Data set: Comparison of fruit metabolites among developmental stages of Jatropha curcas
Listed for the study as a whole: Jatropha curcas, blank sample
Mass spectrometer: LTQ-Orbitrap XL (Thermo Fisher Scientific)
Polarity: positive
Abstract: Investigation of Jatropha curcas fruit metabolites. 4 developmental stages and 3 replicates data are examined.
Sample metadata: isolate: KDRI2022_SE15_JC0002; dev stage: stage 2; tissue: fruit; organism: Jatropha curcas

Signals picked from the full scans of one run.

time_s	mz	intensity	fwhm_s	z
1601	238.201	2.3e5	15	1
1601	245.115	1.3e5	11	1
1601	151.096	9.5e4	19	-
1605	994.197	7.7e4	47	1
1609	361.164	8.3e4	11	-
1611	818.412	2.0e5	887	-
1611	289.107	1.6e5	9	1
1611	127.039	9.5e4	207	-
1613	372.274	2.0e5	11	1
1613	1011.204	9.4e4	19	1
1613	466.264	7.7e4	11	-
1616	367.151	1.9e5	9	1
1616	349.141	7.4e4	13	-
1620	219.101	8.9e4	6	1
1620	235.185	6.9e4	53	1
1622	171.149	3.5e5	32	-
1622	235.175	7.0e4	23	-
1626	618.275	8.1e4	17	1
1628	1249.288	8.5e4	9	1
1629	331.154	4.3e5	9	1
1635	285.060	7.3e4	19	-
1635	201.008	6.6e4	410	-
1641	235.176	7.2e4	39	-
1643	211.133	2.5e5	9	1
1646	417.118	1.0e5	9	1
1648	421.149	1.1e5	9	1
1648	235.174	6.6e4	45	-
1654	235.185	1.4e5	28	-
1654	132.004	9.3e4	270	-
1661	551.853	7.8e4	243	-
1663	1247.272	1.4e5	9	1
1669	367.248	1.4e5	26	1
1669	349.237	7.4e4	23	1
1671	420.295	1.3e5	13	1
1671	229.143	1.2e5	11	1
1675	600.294	1.7e5	10	1
1675	379.151	1.3e5	10	-
1686	231.159	7.4e4	25	1
1686	235.176	7.2e4	17	-
1686	533.296	6.9e4	11	-
